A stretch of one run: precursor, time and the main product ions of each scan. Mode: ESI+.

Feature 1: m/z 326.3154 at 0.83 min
285.2765;100.0  267.2677;26.4  286.2821;21.6  303.2883;13.3  95.0877;10.0  304.2958;9.8  268.2745;8.4  173.1559;8.2  137.1310;7.8  201.1838;7.8  103.0760;7.6  96.0917;5.3  183.2140;5.3  125.0971;5.1  125.9726;5.1  247.2410;5.1  131.1162;4.9  139.1160;4.9

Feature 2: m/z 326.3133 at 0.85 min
285.2764;100.0  303.2889;31.2  286.2804;26.4  267.2701;17.8  268.2679;13.0  111.1165;12.0  167.1430;11.0  229.2190;9.2  201.1844;8.6  95.0828;8.2  111.0755;7.9  247.2469;7.9  287.2917;7.9  125.1350;7.2  151.1440;7.2  155.1816;7.2  163.1497;7.2  215.1981;7.2

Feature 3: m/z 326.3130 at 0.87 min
285.2770;100.0  303.2885;27.1  286.2776;20.1  103.0767;19.0  137.1286;14.1  177.1614;13.0  267.2646;10.9  121.1025;8.8  199.1854;8.1  109.1001;7.7  245.2193;7.7  304.2980;7.4  95.0886;7.0  98.9818;7.0  184.0113;7.0  219.2050;7.0  261.2193;7.0  267.2919;7.0

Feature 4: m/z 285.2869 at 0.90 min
139.1095;100.0  103.0768;84.5  113.0603;67.2  191.1783;67.2  201.1843;62.1  167.1431;60.3  163.1462;53.5  109.1014;48.3  248.2440;48.3  187.1658;46.5  135.1137;44.8  117.0910;39.7  153.1318;39.7  154.1284;39.7  101.0577;37.9  111.0789;37.9  167.1765;37.9  177.1626;37.9

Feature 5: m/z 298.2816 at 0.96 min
257.2470;100.0  275.2542;26.6  258.2499;26.3  239.2348;12.2  123.1162;10.6  276.2549;6.5  203.1812;6.2  219.1962;6.2  125.1350;6.0  131.1048;6.0  269.2131;6.0  188.1649;5.7  189.1711;5.7  216.1983;5.7  272.9184;5.7  167.1455;5.4  237.9023;5.4  292.8924;5.4

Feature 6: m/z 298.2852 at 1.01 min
257.2465;100.0  275.2560;32.6  239.2338;17.2  123.1150;11.8  95.0906;10.4  165.1646;9.7  169.0789;7.9  151.1490;7.5  152.0670;7.5  124.1185;7.2  139.1043;7.2  258.2463;7.2  289.2666;7.2  109.8615;6.8  161.0614;6.8  279.1981;6.8  272.0850;6.5  259.2507;6.1

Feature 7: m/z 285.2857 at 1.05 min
103.0753;100.0  121.1010;85.3  117.0886;82.6  233.2128;74.6  111.1162;57.3  215.1988;53.3  149.1325;48.0  137.1300;46.7  139.1107;46.7  191.1796;42.6  111.0810;41.3  223.2415;41.3  95.0841;36.0  159.1369;36.0  123.1105;34.7  168.1444;34.7  250.2072;34.7  109.1036;33.3

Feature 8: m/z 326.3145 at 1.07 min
285.2778;100.0  303.2857;30.6  286.2824;22.0  267.2673;13.5  215.1983;8.6  287.2852;8.4  247.2441;7.9  109.1027;6.5  151.1529;6.1  247.9073;6.1  177.1720;5.8  125.1328;5.6  195.1682;5.4  93.0697;4.9  107.0910;4.9  309.2040;4.9  95.0839;4.7  103.0782;4.7

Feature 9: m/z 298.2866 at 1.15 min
257.2469;100.0  258.2484;47.5  275.2567;35.7  276.2620;21.9  239.2370;12.9  109.0987;12.4  257.2821;12.1  137.1314;11.8  103.0755;9.8  240.2388;8.4  159.1320;6.7  123.1182;6.5  187.1668;6.5  197.1927;6.2  219.2052;6.2  259.2539;6.2  138.1376;5.9  127.1504;5.6

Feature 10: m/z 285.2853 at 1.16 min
117.0905;100.0  103.0740;97.5  125.0952;85.1  131.1056;62.8  201.1841;57.0  149.1315;49.6  153.1267;47.9  177.1624;38.9  215.2028;37.2  104.0779;34.7  171.1395;34.7  129.0912;33.9  150.1363;33.1  173.1509;31.4  243.2317;30.6  153.1624;29.7  159.1346;29.7  265.2592;29.7

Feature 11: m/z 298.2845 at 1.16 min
257.2468;100.0  275.2578;27.7  258.2519;22.2  239.2347;16.4  103.0769;13.6  276.2556;8.8  240.2388;8.1  141.0952;7.1  125.1306;6.5  215.2035;6.3  127.1447;5.5  149.1319;5.0  201.1856;5.0  149.1125;4.8  95.0868;4.5  139.1102;4.5

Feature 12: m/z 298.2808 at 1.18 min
257.2464;100.0  275.2567;28.2  258.2471;10.7  95.0856;9.7  135.1120;7.1  239.2342;6.6  255.2452;6.4  193.0991;6.1  101.0597;5.9  125.1395;5.9  151.1466;5.6  173.1516;5.3  203.1021;5.3  204.0013;5.3  123.0819;5.1  123.1150;5.1  137.1311;5.1  139.1442;5.1

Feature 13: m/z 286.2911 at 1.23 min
117.0908;100.0  215.2004;83.9  201.1826;71.2  101.0577;62.1  284.2947;58.6  187.1670;52.9  179.1731;48.3  247.2388;47.1  167.1440;43.7  131.1066;41.4  125.0944;40.2  149.1287;40.2  145.1250;39.1  103.0752;36.8  159.1404;36.8  135.1182;34.5  104.0799;33.3  139.1087;29.9

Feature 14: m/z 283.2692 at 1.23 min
103.0738;100.0  153.1260;100.0  117.0907;96.9  187.1671;92.3  95.0848;90.8  205.1918;86.1  135.1174;76.9  247.2443;53.9  123.1165;52.3  215.1998;52.3  219.2023;46.1  121.1005;36.9  174.1550;35.4  201.1799;35.4  266.2530;35.4  229.2146;33.8  91.9892;32.3  97.1000;32.3

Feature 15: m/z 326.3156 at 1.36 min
285.2778;100.0  286.2832;28.0  303.2898;19.8  267.2668;14.8  95.0868;10.2  103.0762;9.6  135.1165;8.9  177.1645;5.9  131.1057;5.7  266.2657;5.2  97.0646;5.0  193.1900;5.0  268.2766;5.0  118.0956;4.6  157.1567;4.6  159.1344;4.6  187.1714;4.6  215.2025;4.6

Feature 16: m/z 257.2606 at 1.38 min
103.0747;100.0  168.9237;40.9  163.1457;40.0  117.0881;38.2  125.0955;34.5  121.0981;30.9  215.2005;29.1  219.2060;27.3  99.0431;26.4  172.1874;26.4  201.1841;26.4  109.1024;25.4  101.0596;23.6  123.1149;22.7  153.1262;22.7  153.1647;22.7  223.1106;22.7  131.1096;20.9

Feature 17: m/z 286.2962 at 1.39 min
111.0797;100.0  111.1216;95.8  191.1725;89.3  123.1162;87.2  163.1445;76.6  215.1992;70.2  103.0741;51.1  258.2522;51.1  109.0980;46.8  125.0972;46.8  131.1070;46.8  149.1305;46.8  195.1741;46.8  200.0055;46.8  243.2231;46.8  96.0916;44.7  129.0888;44.7  136.1167;44.7

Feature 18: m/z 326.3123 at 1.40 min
285.2778;100.0  286.2807;27.4  267.2649;23.8  303.2888;16.6  187.1683;6.9  201.1909;6.4  287.2876;5.8  194.1946;5.6  111.0798;5.1  216.9035;5.0  249.2538;4.8  243.2309;4.3  304.2947;4.3  229.2152;4.2  121.1048;4.0  95.0856;3.8  109.0982;3.7  111.1146;3.7

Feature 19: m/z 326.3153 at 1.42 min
285.2787;100.0  286.2810;35.2  267.2671;34.2  303.2882;25.2  97.0999;15.0  249.2544;11.6  123.1170;10.0  139.1114;9.3  109.1033;8.6  155.1792;7.6  137.1317;7.3  205.1130;7.3  168.1521;7.0  125.1017;6.6  152.0621;6.6  179.2156;6.6  227.1978;6.6  229.2131;6.6

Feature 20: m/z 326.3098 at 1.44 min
285.2758;100.0  286.2802;29.2  303.2881;22.4  267.2654;13.8  95.0847;6.6  146.9739;5.3  125.1016;5.1  157.1144;5.1  266.2625;4.9  123.1239;4.7  135.1142;4.7  265.2506;4.7  223.2050;4.5  315.0732;4.5  111.0818;4.3  113.1257;4.3  127.1513;4.3  143.1048;4.3

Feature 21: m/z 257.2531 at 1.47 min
103.0743;100.0  131.1055;80.4  159.1395;69.6  117.0916;67.4  191.1672;60.9  121.0956;52.2  157.1194;50.0  233.2034;50.0  135.1176;47.8  173.1532;47.8  195.1821;47.8  202.1910;47.8  233.9266;47.8  109.1064;45.7  111.0797;45.7  136.1260;45.7  177.1569;45.7  98.1036;43.5

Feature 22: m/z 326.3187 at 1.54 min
285.2780;100.0  286.2817;21.3  267.2654;14.4  268.2719;13.1  303.2902;12.0  164.1466;8.2  125.1305;7.1  123.1171;6.3  124.1206;6.3  285.2313;6.3  284.2668;6.0  177.1726;5.7  237.2251;5.7  294.9750;5.7  140.1449;5.5  233.2215;5.5  265.2487;5.5  103.0782;5.2

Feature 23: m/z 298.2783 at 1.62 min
257.2464;100.0  275.2571;31.0  258.2484;16.2  239.2374;14.2  240.2388;9.9  276.2578;9.9  125.1350;6.7  221.2192;6.1  139.1118;5.8  123.1127;4.9  103.0770;4.5  171.1299;4.5  263.2734;4.1  127.1423;4.0  160.9478;4.0  259.2725;4.0  269.1185;4.0  101.0576;3.8

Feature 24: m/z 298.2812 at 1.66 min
257.2479;100.0  239.2330;23.3  275.2568;15.1  103.0750;12.7  121.1004;9.3  237.2240;9.1  258.2477;8.2  187.1638;7.5  276.2633;7.5  96.0896;5.8  163.1445;5.8  101.0604;5.4  149.1307;5.2  157.1193;5.2  109.1021;5.0  137.1315;5.0  169.1149;5.0  247.1657;5.0

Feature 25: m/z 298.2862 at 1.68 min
257.2455;100.0  258.2480;35.8  275.2594;30.2  239.2395;22.1  109.1001;10.7  240.2383;10.7  123.1182;10.4  103.0759;9.9  276.2657;9.0  189.9896;6.3  256.7814;6.3  96.0916;6.0  257.8977;6.0  187.1653;5.7  221.2258;3.9

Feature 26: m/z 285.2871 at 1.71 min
103.0762;100.0  131.1064;87.0  117.0903;85.7  265.2520;72.7  173.1527;70.1  187.1694;67.5  201.1827;66.2  101.0588;62.3  111.1174;58.4  167.1432;57.1  139.1119;54.6  247.2327;54.6  135.1165;53.2  109.0993;50.7  121.1001;49.3  163.1478;49.3  188.1662;44.2  98.1035;42.8

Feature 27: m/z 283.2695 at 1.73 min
103.0749;100.0  173.1545;71.9  153.1247;70.3  125.0953;68.8  247.2403;67.2  109.1009;65.6  139.1116;65.6  117.0916;62.5  181.1579;60.9  257.2434;60.9  159.1362;59.4  93.0677;56.2  201.1838;56.2  163.1521;51.6  131.1074;45.3  219.2007;45.3  121.1034;40.6  213.1802;40.6

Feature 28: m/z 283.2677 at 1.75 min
117.0908;100.0  153.1290;92.9  135.1152;77.4  229.2179;77.4  187.1705;73.8  125.0939;59.5  201.1808;50.0  109.1013;48.8  233.2074;48.8  215.2010;47.6  139.1109;46.4  131.1057;45.2  167.1436;44.0  247.2419;41.7  265.2537;41.7  181.1568;33.3  123.1200;32.2  205.1785;32.2

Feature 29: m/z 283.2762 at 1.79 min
135.1178;100.0  109.1013;80.0  139.1104;80.0  265.2738;73.3  215.1995;71.1  247.2414;68.9  111.1194;62.2  223.2145;62.2  103.0743;57.8  137.1298;53.3  264.9922;53.3  99.0846;51.1  104.0736;51.1  123.1178;51.1  129.0855;51.1  159.1391;51.1  202.1848;51.1  117.0908;48.9

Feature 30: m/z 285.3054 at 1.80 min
117.0903;100.0  153.1302;98.3  103.0747;74.6  163.1459;67.8  177.1613;67.8  131.1061;64.4  201.1866;55.9  135.1130;49.2  95.0858;47.5  181.1572;47.5  215.2006;45.8  123.1183;42.4  107.0815;39.0  129.1294;39.0  229.2136;39.0  126.0987;37.3  125.0929;35.6  173.1566;35.6

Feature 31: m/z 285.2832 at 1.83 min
131.1075;100.0  135.1154;69.6  201.1766;55.7  215.1979;54.4  117.0914;51.9  125.0938;51.9  153.1302;50.7  121.1017;49.4  103.0756;40.5  105.0352;40.5  247.2407;39.2  265.2491;38.0  97.0606;32.9  109.1012;32.9  163.1471;31.6  216.2010;30.4  129.0120;29.1  139.1137;29.1

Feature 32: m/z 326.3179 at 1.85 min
285.2791;100.0  303.2882;26.9  286.2791;22.8  267.2690;15.8  177.1587;10.2  97.0666;7.0  304.3022;7.0  95.0867;6.7  123.1160;6.7  139.1140;6.7  305.0716;6.7  216.2070;6.4  245.8922;6.4  99.1163;6.1  137.1369;6.1  149.1295;6.1  215.2026;6.1  268.2755;6.1

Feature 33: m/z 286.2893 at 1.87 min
215.2005;100.0  131.1045;77.6  243.2295;62.7  103.0740;59.7  177.1638;56.7  93.0678;50.7  145.1264;47.8  153.1270;44.8  157.1269;44.8  201.1834;44.8  179.0692;38.8  159.1346;37.3  223.2385;37.3  125.0950;34.3  164.1531;34.3  107.0848;32.8  117.0953;32.8  167.1457;32.8

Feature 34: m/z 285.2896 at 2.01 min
103.0724;100.0  181.1581;94.4  121.1003;69.0  135.1149;69.0  153.1226;59.1  167.1463;59.1  125.0939;57.7  149.1335;53.5  117.0900;50.7  139.1100;49.3  163.1476;47.9  173.1502;47.9  145.1212;45.1  265.2448;45.1  247.2445;42.3  197.1870;40.8  125.1335;38.0  177.1654;38.0

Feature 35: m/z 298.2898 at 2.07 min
257.2465;100.0  239.2333;17.8  275.2543;15.1  258.2447;13.2  240.2446;12.5  125.1353;9.2  214.0257;9.2  276.2606;9.2  149.1253;8.9  97.9873;8.2  110.1074;8.2  109.1041;7.6  181.1582;7.6  191.1759;7.6  220.8829;7.6  253.1053;7.2  95.0866;6.9  127.1108;6.9

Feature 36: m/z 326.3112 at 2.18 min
285.2780;100.0  286.2789;33.9  303.2891;21.7  137.1299;14.8  123.1184;13.4  215.1977;12.6  304.2941;11.6  95.0856;9.7  265.2577;9.0  258.0541;8.3  165.1619;7.9  323.2708;7.9  205.0729;7.6  233.2154;7.6  315.0696;7.6  91.0571;7.2  145.1239;7.2  105.0719;6.9

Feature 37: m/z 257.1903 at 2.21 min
107.0847;100.0  223.8209;68.1  91.0552;52.3  95.0886;52.3  125.1282;52.3  231.0284;52.3  125.0949;50.0  171.0648;47.7  195.9104;47.7  123.1193;45.5  191.1752;45.5  121.1046;43.2  137.0297;43.2  145.0472;43.2  199.1611;36.3  202.1111;36.3  237.2185;36.3  103.0720;34.1

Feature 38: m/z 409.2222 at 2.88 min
247.0858;100.0  265.1001;18.4  248.0895;13.1  175.0632;12.1  219.0877;11.9  157.0546;10.1  113.0270;7.3  131.0377;7.1  258.0637;7.1  279.9059;6.6  272.1044;6.1  149.0457;5.8  211.0839;5.8  248.2829;5.8  312.0316;5.8  330.0369;5.6  363.2069;5.6  237.0598;5.3

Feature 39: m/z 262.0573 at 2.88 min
182.1062;100.0  217.0508;16.8  235.0664;15.0  126.0440;13.6  147.0321;9.9  232.0360;9.4  175.9716;8.8  192.0049;8.6  154.0819;7.5  183.1064;7.5  117.9314;7.2  132.9620;6.7  218.0597;6.7  182.1363;6.4  191.0379;6.4  113.0285;6.1  143.9837;6.1  181.0005;6.1

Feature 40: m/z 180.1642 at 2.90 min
163.1320;100.0  107.0695;97.5  154.0757;39.3  126.0431;32.1  119.0532;22.3  101.0946;17.3  175.0625;14.5  145.0159;13.8  164.1343;12.0  163.0260;11.3  125.0416;8.5  128.0577;8.5  155.0776;8.5  153.0713;8.2  108.0808;7.9  141.0669;7.9  113.0306;7.6  160.0939;7.6

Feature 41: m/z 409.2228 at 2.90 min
247.0842;100.0  265.0941;57.4  363.2061;23.6  157.0546;15.0  219.0915;13.3  131.0354;11.8  248.0872;11.8  111.0121;11.0  149.0493;10.8  129.0227;9.8  113.0251;8.8  175.0624;8.8  266.0975;7.3  147.0326;6.5  212.0937;5.8  365.2070;5.8  174.9692;5.5  268.0922;5.5

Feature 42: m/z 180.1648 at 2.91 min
163.1327;100.0  107.0703;50.6  154.0753;27.6  164.1346;17.8  126.0437;17.1  163.0265;14.7  145.0190;13.0  119.0546;11.9  145.1239;11.3  131.0392;7.7  108.0754;7.5  125.0371;7.5  128.0575;7.5  157.0518;5.9  175.0654;5.7  101.0982;5.6  127.0437;5.4  110.0490;5.2

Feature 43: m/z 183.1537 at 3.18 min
156.1367;100.0  97.9704;20.8  141.9570;19.7  143.9551;18.5  157.1408;18.5  149.9820;14.6  165.0700;12.9  125.0549;12.4  108.0704;11.8  140.9486;11.2  135.9451;10.7  162.0090;9.6  163.1173;8.4

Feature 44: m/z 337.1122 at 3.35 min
211.8732;100.0  335.2584;88.0  288.9317;84.0  259.1028;80.0  285.0182;80.0  211.0896;76.0  295.0501;76.0

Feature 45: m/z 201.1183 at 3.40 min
111.0438;100.0  101.0591;62.9  129.0525;51.5  155.1081;16.9  183.0999;16.5  137.0963;15.6  159.9689;13.9  118.0783;10.5  158.0042;10.1  158.9638;10.1  170.0652;10.1  147.0681;9.7  112.0415;9.3  180.9230;9.3  99.0412;8.9  130.0529;8.9  166.9991;8.9  183.1467;8.9

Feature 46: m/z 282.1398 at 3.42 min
223.0944;100.0  224.0966;13.9  247.2439;8.7  258.0094;8.1  135.1164;7.7  117.0909;7.4  167.1586;6.8  201.1825;6.8  111.0797;6.5  198.0226;6.5  153.1302;6.2  173.1488;6.2  205.1840;6.2  222.7811;6.2  101.0575;5.9  189.1656;5.9  225.0949;5.3  261.2367;5.3

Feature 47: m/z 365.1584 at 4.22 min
345.2373;100.0  363.1624;64.1  243.0913;56.4  297.0654;56.4  159.1246;53.9  278.0367;51.3

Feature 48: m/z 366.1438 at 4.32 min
366.1408;100.0  364.2058;32.2  346.2053;29.8  327.1805;28.6  219.0961;26.2  363.3173;26.2  147.0511;25.0  305.0298;25.0  225.2241;23.8  273.0793;23.8  145.1191;22.6  363.1924;22.6  237.0994;16.7

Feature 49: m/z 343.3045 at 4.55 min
240.2320;100.0  241.2334;29.4  163.0733;23.1  173.0960;13.3  164.0752;8.5  277.9202;4.4  305.2485;4.3  194.0753;4.1  341.1301;4.1  325.2505;3.9  341.2586;3.9  93.0696;3.7  261.0264;3.5  323.1134;3.5  242.2413;3.3

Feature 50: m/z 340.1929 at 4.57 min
240.2305;100.0  338.1098;11.4  173.0939;10.7  151.0804;5.8  240.1924;5.6  182.0961;5.3  228.0225;5.3  105.0352;5.1  260.1375;5.1  109.1001;4.8  259.9707;4.8  337.1075;3.9

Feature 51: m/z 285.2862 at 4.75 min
196.1775;100.0  187.8634;96.3  117.0908;92.5  111.0796;85.1  153.1228;77.7  167.1453;74.0  215.2024;74.0  265.1410;74.0  107.0847;70.3  139.1135;70.3  229.0953;70.3  247.2408;63.0

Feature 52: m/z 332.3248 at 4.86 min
149.0601;100.0  270.2814;48.4  289.0399;38.7  267.1067;33.9  290.2817;32.3  150.0627;30.6

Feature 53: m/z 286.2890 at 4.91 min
268.2629;100.0  201.1810;46.8  158.9664;32.5  209.1875;32.5  247.2377;32.5  248.2422;29.9  230.2374;27.3  181.1615;26.0  269.2587;23.4  284.2918;19.5  103.0733;18.2

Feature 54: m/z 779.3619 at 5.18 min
437.1920;100.0  438.1987;24.4  365.1310;13.5  354.9195;6.8  243.1006;6.5  263.0218;5.7  329.9178;5.4  425.2821;5.4  714.7130;5.1  439.2024;3.5

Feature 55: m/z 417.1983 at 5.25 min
119.0856;100.0  120.0880;14.9  415.2082;9.8  129.0560;6.5  135.0778;6.5  104.0613;6.1  105.0692;5.4  383.0452;3.4  91.0524;3.1  188.0163;3.1  268.2843;3.1  318.8749;3.1  338.3490;3.1

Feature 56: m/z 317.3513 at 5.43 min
149.0618;100.0  141.9575;58.2  202.0662;41.8  151.9713;38.8  199.0732;38.8  202.1313;37.3  205.1659;35.8  217.1641;34.3  245.2287;34.3  106.0872;31.3  150.0630;31.3  102.9491;28.4  167.0402;28.4  198.0591;28.4  298.3109;26.9

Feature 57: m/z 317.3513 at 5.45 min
149.0582;100.0  150.0607;47.3  273.8881;45.4  176.9074;40.0  141.1611;38.2  159.9731;38.2  174.2099;36.4  161.9658;34.6  272.8690;34.6  299.1795;34.6  212.0852;32.7

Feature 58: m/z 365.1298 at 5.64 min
365.1347;100.0  363.1584;23.3  320.8591;8.4  215.9413;7.8  203.9359;7.4  143.9910;7.1  258.0352;7.1  133.0860;6.1  166.9863;6.1  337.8921;6.1  258.9061;5.5

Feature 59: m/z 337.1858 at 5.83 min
281.1815;100.0  203.2239;95.4  215.0336;90.9  293.9790;90.9

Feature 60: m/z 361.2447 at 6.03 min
163.0739;100.0  105.0321;44.1  164.0780;28.8  343.8422;26.3  299.0836;20.3  238.8910;18.6  88.0191;17.8  276.0710;17.8  359.3495;17.8  145.0498;17.0  117.0953;16.1  266.9087;16.1  341.2297;16.1

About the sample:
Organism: Homo sapiens
Instrument: maXis
Run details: material: skin swab
Title: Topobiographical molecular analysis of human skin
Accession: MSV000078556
